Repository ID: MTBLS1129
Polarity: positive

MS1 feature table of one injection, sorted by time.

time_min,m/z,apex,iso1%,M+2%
2.49,534.745,4.6e3,-,-
2.49,384.772,1.2e4,49,-
2.50,174.021,1.4e4,8,-
2.50,128.019,1.3e4,-,-
2.50,426.137,4.4e3,-,-
2.50,467.599,4.3e3,48,-
2.50,522.290,7.9e3,52,-
2.51,126.990,5.0e3,-,-
2.51,460.239,4.3e3,-,-
2.51,269.126,3.5e4,-,-
2.51,188.070,1.1e4,13,-
2.51,438.916,7.6e3,69,-
2.51,231.904,5.0e3,-,-
2.52,241.981,3.6e4,-,-
2.52,362.889,3.1e4,-,-
2.52,316.055,2.6e4,-,-
2.52,88.952,2.4e4,-,-
2.52,198.940,1.8e4,-,-
2.52,188.920,1.4e4,-,-
2.52,318.879,1.3e4,-,-
2.52,285.100,1.3e4,-,-
2.52,194.153,1.2e4,-,-
2.52,88.022,1.2e4,-,-
2.52,299.049,1.0e4,-,-
2.52,273.955,9.8e3,-,-
2.52,120.081,9.5e3,-,-
2.52,231.907,8.6e3,-,-
2.52,280.096,7.1e3,-,-
2.52,77.039,6.6e3,-,-
2.52,100.111,6.5e3,-,-
2.52,229.145,5.2e3,-,-
2.52,585.373,9.8e3,28,-
2.52,272.933,7.6e3,-,-
2.52,257.975,5.3e3,-,-
2.52,176.554,4.6e3,-,-
2.53,255.945,1.4e4,-,-
2.53,534.251,4.4e3,59,-
2.53,523.232,7.4e3,96,-
2.53,765.368,6.9e3,81,-
2.53,392.928,5.6e3,-,-
2.54,295.129,6.5e3,-,-
2.54,218.974,4.1e3,-,-
2.54,195.088,3.2e4,-,-
2.55,130.159,3.9e3,-,-
2.56,327.201,2.7e4,15,-
2.56,344.227,1.7e4,14,-
2.56,239.966,6.4e3,24,-
2.56,365.157,5.2e3,-,-
2.56,585.300,4.1e3,-,-
2.56,519.265,4.1e3,-,-
2.56,622.924,4.0e3,-,-
2.57,653.330,7.3e3,40,-
2.57,422.244,7.3e3,-,-
2.57,421.994,7.1e3,-,-
2.57,279.096,6.0e3,-,-
2.57,346.140,4.8e3,-,-
2.58,118.122,6.1e3,-,-
2.58,257.979,5.5e3,-,-
2.58,372.219,4.5e3,41,-
2.58,126.995,4.4e3,-,-
2.58,236.073,4.4e3,-,-
2.58,358.197,1.3e4,-,-
2.58,472.288,6.4e3,52,-
2.58,141.003,6.2e3,-,-
2.58,526.042,5.5e3,-,-
2.58,450.761,3.9e3,60,-
2.59,719.224,7.7e3,-,-
2.59,246.170,2.4e4,-,-
2.59,718.929,1.2e4,-,-
2.59,838.582,8.4e3,-,-
2.59,629.319,8.2e3,-,-
2.59,629.445,7.2e3,-,-
2.59,629.192,7.0e3,-,-
2.59,719.357,6.4e3,-,-
2.59,838.918,6.3e3,-,-
2.59,564.317,5.6e3,46,-
2.59,719.506,5.5e3,-,-
2.60,719.071,1.1e4,-,-
2.60,719.217,1.0e4,-,-
2.60,718.787,8.8e3,-,-
2.60,838.419,6.2e3,133,-
2.60,629.064,6.1e3,61,-
2.60,583.283,4.8e3,-,-
2.60,627.999,4.7e3,-,-
2.60,718.645,4.0e3,46,-
2.60,770.568,4.1e4,108,-
2.60,661.060,3.6e4,-,-
2.60,771.067,3.0e4,-,-
2.60,679.068,2.8e4,-,-
2.60,678.928,2.2e4,-,-
2.60,578.430,2.1e4,-,-
2.60,621.318,2.1e4,-,-
2.60,679.355,1.9e4,-,-
2.60,791.910,1.8e4,105,-
2.60,660.490,1.7e4,25,-
2.60,578.184,1.7e4,57,-
2.60,770.399,1.6e4,63,-
2.60,924.678,1.5e4,-,-
2.60,661.344,1.3e4,-,-
2.60,924.880,1.3e4,-,-
2.60,671.063,1.2e4,-,-
2.60,924.479,1.0e4,27,-
2.60,594.313,9.8e3,-,-
2.60,594.187,8.6e3,49,-
2.60,925.080,8.5e3,-,-
2.60,678.780,8.1e3,-,-
2.60,594.568,7.0e3,-,-
2.60,950.487,6.0e3,-,-
2.60,666.055,5.2e3,-,-
2.60,578.811,5.0e3,-,-
2.60,932.268,5.0e3,-,-
2.60,798.405,4.8e3,-,-
2.60,950.693,4.7e3,-,-
2.60,932.466,4.5e3,-,-
2.60,452.730,4.5e3,49,-
2.60,925.281,4.5e3,-,-
2.60,924.284,4.5e3,-,-
2.61,827.925,3.6e4,131,-
2.61,828.424,3.6e4,-,-
2.61,710.363,3.3e4,-,-
2.61,679.215,2.6e4,-,-
2.61,792.078,2.1e4,-,-
2.61,709.655,2.1e4,38,-
2.61,661.205,2.1e4,-,-
2.61,578.308,2.1e4,-,-
2.61,621.448,2.0e4,-,-
2.61,621.326,2.0e4,-,-
2.61,578.557,1.7e4,-,-
2.61,710.505,1.7e4,-,-
2.61,578.176,1.6e4,59,-
2.61,621.196,1.5e4,62,-
2.61,621.573,1.5e4,-,-
2.61,670.923,1.5e4,-,-
2.61,827.757,1.5e4,76,-
2.61,792.412,1.4e4,-,-
2.61,782.574,1.4e4,-,-
2.61,679.499,1.2e4,-,-
2.61,993.503,1.2e4,-,-
2.61,993.705,1.2e4,-,-
2.61,834.412,1.2e4,-,-
2.61,594.439,1.0e4,-,-
2.61,715.357,9.7e3,-,-
2.61,671.210,9.7e3,-,-
2.61,993.303,9.1e3,29,-
2.61,782.409,8.8e3,137,-
2.61,715.499,8.5e3,-,-
2.61,777.057,8.2e3,71,-
2.61,834.248,8.0e3,136,-
2.61,993.905,7.9e3,-,-
2.61,834.749,7.8e3,-,-
2.61,578.056,7.7e3,-,-
2.61,710.650,7.6e3,-,-
2.61,776.890,7.3e3,117,-
2.61,950.291,7.3e3,-,-
2.61,715.643,7.1e3,-,-
2.61,621.073,7.0e3,-,-
2.61,994.105,6.7e3,-,-
2.61,715.215,6.5e3,-,-
2.61,791.744,6.4e3,79,-
2.61,679.644,6.3e3,-,-
2.61,642.340,6.2e3,-,-
2.61,587.186,6.2e3,-,-
2.61,671.349,6.1e3,-,-
2.61,279.092,5.8e3,-,-
2.61,587.310,5.5e3,-,-
2.61,578.804,5.1e3,-,-
2.61,621.825,4.9e3,-,-
2.61,670.636,4.8e3,53,-
2.61,587.433,4.6e3,-,-
2.61,715.794,4.6e3,-,-
2.61,782.240,4.5e3,-,-
2.61,950.088,4.4e3,-,-
2.61,587.058,4.3e3,57,-
2.61,798.238,4.3e3,115,-
2.61,932.061,3.9e3,-,-
2.61,652.806,2.1e4,64,-
2.61,670.781,9.9e3,-,-
2.61,782.912,7.8e3,-,-
2.61,749.224,6.1e3,114,-
2.61,749.392,6.1e3,-,-
2.61,448.189,5.6e3,79,-
2.61,573.762,5.4e3,-,-
2.61,666.341,4.3e3,-,-
2.61,642.765,4.1e3,-,-
2.62,642.628,6.3e3,-,-
2.62,745.415,1.7e4,36,-
2.62,392.188,1.2e4,40,-
2.62,373.216,8.3e3,-,-
2.62,574.490,5.8e3,-,-
2.63,574.698,6.4e3,-,-
2.63,383.897,5.2e3,-,-
2.63,456.849,8.7e3,-,-
2.63,754.229,8.0e3,-,-
2.63,565.928,7.4e3,-,-
2.63,456.647,7.4e3,-,-
2.63,566.054,7.1e3,-,-
2.63,457.051,6.6e3,-,-
2.63,570.807,6.5e3,-,-
2.63,646.917,5.1e3,-,-
2.63,570.556,4.7e3,-,-
2.64,677.640,1.8e4,-,-
2.64,677.499,1.7e4,-,-
2.64,677.783,1.1e4,-,-
2.64,790.078,1.0e4,114,-
2.64,646.631,9.8e3,-,-
2.64,593.063,9.5e3,-,-
2.64,592.812,8.1e3,57,-
2.64,646.773,7.7e3,-,-
2.64,593.185,6.9e3,-,-
2.64,646.485,6.9e3,-,-
2.64,677.925,6.6e3,-,-
2.64,677.213,6.5e3,-,-
2.64,754.061,5.6e3,108,-
2.64,789.914,5.5e3,222,-
2.64,733.847,4.6e3,70,-
2.64,678.072,4.2e3,-,-
2.64,754.565,4.0e3,-,-
2.64,948.093,3.9e3,-,-
2.64,592.937,9.7e3,-,-
2.64,325.674,7.4e3,55,-
2.64,565.804,6.9e3,45,-
2.64,566.175,4.9e3,-,-
2.65,390.802,1.5e4,-,-
2.65,390.607,1.4e4,-,-
2.65,488.253,1.0e4,-,-
2.65,391.005,9.0e3,-,-
2.65,488.000,8.4e3,62,-
2.65,325.836,6.1e3,-,-
2.65,391.208,4.3e3,-,-
2.66,594.110,3.3e4,-,-
2.66,388.253,2.8e4,15,-
2.66,371.226,1.5e4,-,-
2.66,742.132,1.3e4,56,-
2.66,495.089,1.1e4,52,-
2.66,741.883,8.5e3,46,-
2.66,272.933,6.9e3,-,-
2.66,362.242,5.4e3,-,-
2.66,601.297,4.1e3,-,-
2.66,409.182,4.0e3,-,-
2.66,177.137,3.9e3,-,-
2.67,593.907,3.9e4,-,-
2.67,593.708,2.4e4,19,-
2.67,594.309,2.0e4,-,-
2.67,742.383,1.3e4,-,-
2.67,495.260,1.1e4,-,-
2.67,594.513,9.7e3,-,-
2.67,571.297,7.7e3,-,-
2.67,494.922,7.2e3,82,-
2.67,571.102,7.2e3,-,-
2.67,601.496,6.1e3,-,-
2.67,571.500,5.2e3,-,-
2.67,601.696,5.0e3,-,-
2.67,706.365,4.9e3,-,-
2.67,667.092,6.7e3,41,-
2.67,666.846,5.5e3,113,-
2.67,509.237,5.3e3,53,-
2.67,706.227,5.1e3,-,-
2.67,706.081,4.7e3,-,-
2.67,728.042,4.4e3,95,-
2.67,494.020,4.3e3,62,-
2.67,494.269,4.1e3,-,-
2.67,218.977,4.1e3,-,-
2.68,699.355,1.4e4,-,-
2.68,699.105,8.0e3,131,-
2.68,699.856,5.6e3,-,-
2.68,231.907,5.0e3,-,-
2.68,701.770,4.7e3,-,-
2.68,584.974,4.6e3,94,-
2.68,167.549,4.5e3,-,-
2.68,728.213,4.5e3,-,-
2.68,701.968,4.2e3,-,-
2.68,728.386,4.4e3,-,-
2.68,474.254,4.4e3,52,-
2.69,147.091,1.2e4,-,-
2.69,215.125,8.4e3,-,-
2.69,605.311,8.2e3,67,-
2.69,627.293,6.1e3,25,-
2.69,336.192,4.2e3,-,-
2.69,617.361,3.4e4,28,6
2.69,450.252,1.1e4,47,-
2.69,450.500,1.1e4,-,-
2.69,328.157,1.0e4,31,-
2.69,543.616,9.1e3,88,-
2.69,219.111,4.6e3,-,-
2.69,218.974,3.9e3,-,-
2.69,599.999,3.9e3,95,-
2.70,246.170,5.3e3,-,-
2.70,787.371,1.9e4,51,-
2.70,630.100,1.3e4,-,-
2.70,787.120,1.2e4,134,-
2.70,957.944,1.0e4,-,-
2.70,506.627,9.9e3,80,-
2.70,630.301,9.6e3,-,-
2.70,629.896,8.2e3,-,-
2.70,830.601,7.2e3,-,-
2.70,958.198,7.1e3,-,-
2.70,830.195,6.4e3,28,-
2.70,793.589,6.4e3,-,-
2.70,541.283,5.7e3,62,-
2.70,630.501,5.6e3,-,-
2.70,688.336,5.2e3,-,-
2.70,830.797,5.1e3,-,-
2.70,796.858,4.9e3,63,-
2.70,792.988,4.8e3,-,-
2.70,783.375,4.5e3,64,-
2.70,763.166,4.2e3,-,-
2.70,991.224,4.2e3,67,-
2.71,948.210,3.5e4,103,-
2.71,758.573,3.1e4,70,-
2.71,948.964,2.2e4,-,-
2.71,766.563,2.1e4,-,-
2.71,461.265,2.1e4,-,-
2.71,461.013,1.8e4,57,-
2.71,766.364,1.6e4,18,-
2.71,766.765,1.6e4,-,-
2.71,947.962,1.4e4,-,-
2.71,830.400,8.7e3,-,-
2.71,793.379,8.5e3,-,-
2.71,830.593,7.7e3,-,-
2.71,793.182,7.4e3,-,-
2.71,793.581,7.0e3,-,-
2.71,614.348,6.4e3,111,-
2.71,330.205,5.9e3,-,-
2.71,774.149,5.9e3,-,-
2.71,767.164,5.7e3,-,-
2.71,638.972,5.1e3,-,-
2.71,763.370,5.1e3,-,-
2.71,797.107,4.9e3,-,-
2.71,793.782,4.8e3,-,-
2.71,638.803,4.4e3,91,-
2.71,461.764,4.2e3,-,-
2.71,774.353,4.1e3,-,-
2.71,759.768,8.4e3,-,-
2.72,749.374,2.0e4,-,-
2.72,749.123,1.2e4,127,-
2.72,640.325,6.1e3,64,-
2.72,755.365,5.4e3,-,-
2.72,755.568,5.1e3,-,-
2.72,511.757,1.3e4,-,-
2.72,511.508,1.0e4,68,-
2.72,573.306,9.8e3,68,-
2.72,465.923,9.4e3,61,-
2.72,749.873,8.1e3,-,-
2.72,553.293,8.0e3,-,-
2.72,698.371,6.6e3,76,-
2.72,553.494,6.0e3,-,-
2.72,681.672,5.7e3,117,-
2.72,553.092,5.4e3,-,-
2.72,517.262,5.2e3,49,-
2.73,735.964,7.0e3,-,-
2.73,736.367,6.3e3,-,-
2.73,736.566,4.1e3,-,-
2.73,516.306,4.1e3,61,-
2.73,622.799,9.3e3,62,-
2.73,491.932,8.8e3,70,-
2.73,736.164,8.7e3,-,-
2.73,231.904,4.9e3,-,-
2.74,394.873,6.7e3,73,-
2.74,620.320,5.2e3,59,-
2.74,478.240,4.0e4,59,-
2.74,637.311,1.5e4,92,-
2.74,413.885,1.5e4,65,-
2.74,506.270,7.0e3,53,-
2.74,487.722,6.8e3,57,-
2.74,487.975,6.8e3,36,-
2.74,400.584,6.6e3,69,-
2.74,231.907,5.3e3,-,-
2.75,478.491,3.6e4,-,-
2.75,538.534,2.5e4,80,-
2.75,478.993,8.1e3,-,-
2.75,456.684,4.2e3,45,-
2.75,432.280,3.8e4,-,-
2.75,437.235,3.5e4,15,-
2.75,538.785,3.0e4,-,-
2.75,415.253,1.0e4,-,-
2.75,431.026,8.2e3,-,-
2.75,539.288,8.2e3,-,-
2.75,431.426,5.6e3,-,-
2.75,717.705,4.8e3,135,-
2.76,599.389,3.2e4,30,6
2.76,300.199,1.5e4,34,-
2.76,384.873,6.4e3,60,-
2.76,360.236,4.5e3,-,-
2.76,788.882,4.2e3,100,-
2.76,126.993,3.9e3,-,-
2.76,688.773,4.8e3,61,-
2.77,343.130,8.9e3,-,-
2.78,397.227,3.3e4,38,-
2.78,583.311,8.9e3,88,-
2.78,356.684,7.7e3,-,-
2.78,492.651,7.1e3,-,-
2.78,437.988,6.4e3,-,-
2.78,492.850,5.7e3,-,-
2.78,456.235,4.5e3,-,-
2.78,615.559,4.3e3,-,-
2.78,615.308,4.3e3,83,-
2.78,416.200,4.0e3,49,-
2.78,248.223,1.4e4,-,-
2.78,911.946,5.8e3,86,-
2.79,118.123,5.9e3,-,-
